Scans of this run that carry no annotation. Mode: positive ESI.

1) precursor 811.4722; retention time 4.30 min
m/z 81.0702  4; 197.1409  4; 199.1277  6; 200.1394  6; 206.1292  4; 220.0286  4; 349.0685  4; 508.2702  4; 639.3527  4; 668.9999  4; 731.4547  7; 807.5165  10; 809.4705  12; 811.4698  100

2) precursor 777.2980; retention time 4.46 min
m/z 89.0602  5; 98.9844  4; 129.0650  4; 237.0759  8; 265.1583  5; 299.0211  5; 309.1232  7; 315.1829  6; 409.3084  4; 429.1159  8; 535.2228  5; 733.2740  5; 773.3434  7; 777.2955  100

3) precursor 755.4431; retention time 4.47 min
m/z 133.0853  3; 144.1078  4; 219.0695  2; 221.1374  4; 385.0824  3; 429.1252  7; 430.1162  4; 498.3005  3; 580.1274  3; 672.4373  3; 729.9304  3; 751.4816  3; 752.4966  3; 755.4421  100

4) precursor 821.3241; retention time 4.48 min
m/z 150.0298  6; 235.1593  9; 237.0746  10; 419.2288  6; 430.1240  10; 459.0987  7; 478.2088  6; 481.2697  11; 623.0442  6; 703.3017  6; 752.7552  7; 770.0353  6; 819.4141  8; 821.3199  100

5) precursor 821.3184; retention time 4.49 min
m/z 118.9717  4; 155.0866  5; 229.0147  4; 265.1711  4; 398.2274  4; 410.9757  4; 432.7954  4; 578.1505  4; 617.6553  4; 625.3561  4; 687.3649  5; 790.4240  4; 817.3771  4; 821.3220  100

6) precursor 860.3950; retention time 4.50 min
m/z 133.0900  32; 279.1613  21; 385.0903  60; 386.0941  22; 429.1216  89; 473.1499  23; 481.1707  21; 517.1561  34; 681.5178  20; 759.4704  26; 844.3868  22; 856.5102  22; 857.4475  22; 860.3902  100

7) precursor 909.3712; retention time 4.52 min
m/z 289.1776  8; 430.1377  10; 435.2215  9; 472.1371  9; 488.7014  8; 518.1703  11; 560.2594  8; 588.8566  10; 606.1954  8; 649.0079  8; 818.9489  9; 905.4274  16; 906.4440  9; 909.3723  100

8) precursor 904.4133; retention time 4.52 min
m/z 89.0594  24; 121.1023  20; 237.0685  22; 238.0801  18; 385.0986  21; 386.0923  22; 411.1348  21; 429.1183  100; 430.1200  30; 463.3697  20; 514.2306  24; 740.8715  23; 832.9402  19; 904.4071  45

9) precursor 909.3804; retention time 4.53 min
m/z 87.0474  6; 133.1046  10; 176.0770  6; 255.0211  6; 430.1328  9; 714.3490  6; 773.4604  9; 805.7184  7; 854.1514  6; 860.1296  6; 869.9645  6; 905.4282  14; 906.4498  6; 909.3708  100

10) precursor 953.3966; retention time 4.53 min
m/z 95.0491  6; 142.9353  6; 149.0245  9; 197.1099  6; 243.1281  6; 377.0860  6; 430.0959  6; 473.1384  8; 695.8939  8; 730.7523  6; 782.3663  6; 827.7327  6; 949.2827  6; 953.4041  100

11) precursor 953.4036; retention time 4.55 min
m/z 235.1318  7; 285.1158  7; 359.0429  9; 431.1223  8; 529.2816  9; 727.7704  8; 744.3946  8; 769.4451  8; 848.5389  8; 855.1628  13; 911.4980  8; 925.3375  8; 950.4249  9; 953.3990  100

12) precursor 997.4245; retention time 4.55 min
m/z 89.0587  10; 140.0773  11; 173.1280  8; 219.0576  9; 263.9345  8; 363.2213  10; 388.1022  9; 426.1224  9; 473.1621  9; 578.0450  9; 645.0588  11; 951.8148  9; 960.5061  9; 997.4255  100

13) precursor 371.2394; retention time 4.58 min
m/z 177.1329  9; 211.9415  9; 225.1818  8; 254.9296  8; 271.1294  11; 293.0966  8; 311.9519  8; 319.1416  7; 335.9457  8; 355.2024  9; 355.2550  9; 355.9518  10; 369.2245  14; 371.2403  100

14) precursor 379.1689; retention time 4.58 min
m/z 91.0527  17; 115.9597  30; 135.0775  30; 177.1279  100; 178.1377  24; 237.1482  23; 241.1343  26; 261.1449  23; 301.1634  24; 319.1538  68; 339.1162  18; 344.2603  50; 345.2561  22; 361.2831  43

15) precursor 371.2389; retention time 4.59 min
m/z 133.9719  10; 177.1116  8; 177.1317  18; 184.8827  8; 247.9346  17; 286.9518  11; 291.9309  11; 338.9969  11; 349.0025  8; 353.2434  8; 354.7866  8; 366.8569  8; 369.2000  13; 371.2372  100

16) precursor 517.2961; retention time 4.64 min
m/z 89.0611  9; 121.0672  10; 157.1387  9; 172.1453  10; 217.1541  7; 307.9797  8; 313.0536  10; 318.2053  9; 353.2121  8; 415.7574  9; 419.1127  8; 437.2589  9; 514.3018  9; 517.3038  100

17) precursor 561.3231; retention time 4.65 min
m/z 98.0828  7; 124.0785  12; 133.0306  6; 133.0859  13; 137.0278  6; 158.1239  6; 162.1269  6; 172.1457  6; 210.0304  8; 244.8267  6; 259.1161  5; 321.2444  6; 530.1028  6; 561.3260  100

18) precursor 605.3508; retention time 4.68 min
m/z 87.0420  4; 107.0827  5; 133.0850  9; 152.0610  5; 196.0933  5; 206.1082  5; 246.1609  7; 279.8145  6; 393.2105  7; 485.6761  5; 527.2538  6; 535.4885  5; 563.1902  5; 605.3506  100

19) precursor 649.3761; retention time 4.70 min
m/z 121.0402  5; 154.9311  4; 156.9847  5; 238.1564  5; 287.1659  7; 332.1839  5; 334.1925  5; 437.1876  4; 459.7115  6; 460.2176  5; 646.4149  8; 647.2688  5; 647.3488  11; 649.3764  100

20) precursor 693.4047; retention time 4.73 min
m/z 124.0783  11; 128.0801  12; 182.1155  14; 187.1504  11; 213.9324  11; 355.2185  11; 361.6673  14; 362.1768  13; 373.2106  11; 434.0531  12; 485.2537  12; 537.7919  11; 563.0115  12; 693.4003  100

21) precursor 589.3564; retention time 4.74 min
m/z 80.0548  7; 89.0587  12; 133.0887  9; 210.1134  7; 225.1870  13; 229.1508  11; 375.7182  7; 391.1911  7; 558.0237  14; 570.5293  8; 586.0499  7; 586.2900  11; 586.4169  9; 589.3544  100

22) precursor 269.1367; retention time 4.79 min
m/z 78.9987  5; 129.0954  11; 136.0650  8; 165.1586  8; 167.0752  9; 191.8992  6; 202.2435  13; 224.1581  9; 228.0527  7; 233.0665  5; 235.0938  10; 269.1341  100

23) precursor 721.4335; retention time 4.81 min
m/z 89.0607  12; 133.0858  13; 177.1256  8; 189.0179  8; 205.0937  8; 219.0215  8; 245.1044  8; 294.8953  8; 335.1830  8; 391.1534  11; 412.1732  9; 639.3713  8; 719.4127  8; 721.4332  100

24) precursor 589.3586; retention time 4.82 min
m/z 174.0709  10; 199.1291  9; 238.0824  12; 245.0977  9; 281.9821  10; 287.9580  10; 387.1521  9; 410.2854  11; 526.2487  11; 586.0544  22; 586.3334  11; 587.0601  11; 587.3259  12; 589.3544  100

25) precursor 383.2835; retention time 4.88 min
m/z 171.1377  100; 172.1423  12; 365.2535  13

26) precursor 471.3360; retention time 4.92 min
m/z 89.0597  3; 133.0858  4; 171.1385  100; 172.1417  12; 453.3067  19; 454.3101  5; 471.3364  3

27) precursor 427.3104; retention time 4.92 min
m/z 133.0861  3; 171.1382  100; 172.1419  13; 409.2820  10; 410.2822  7

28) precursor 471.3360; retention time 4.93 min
m/z 89.0595  3; 133.0858  3; 171.1381  100; 172.1413  13; 177.1120  2; 453.3059  17; 454.3094  5; 471.3390  4

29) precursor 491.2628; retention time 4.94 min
m/z 143.0911  2; 171.1381  7; 215.1502  2; 219.1364  3; 246.1297  3; 247.0536  3; 268.1481  6; 313.2332  3; 417.1366  2; 445.2363  3; 488.2775  3; 489.2670  100; 489.6745  3; 491.2618  87

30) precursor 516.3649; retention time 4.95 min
m/z 89.0590  3; 133.0856  4; 171.1380  100; 172.1414  11; 177.1118  2; 303.2162  2; 497.3322  19; 498.3360  5; 514.3586  21

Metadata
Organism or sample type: Homo sapiens
Mass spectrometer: maXis impact HD
Material: stool (fecal swab)
Method: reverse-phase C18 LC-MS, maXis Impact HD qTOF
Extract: 90% ethanol-water
Data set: American Gut Phase 1 - Metabolomics
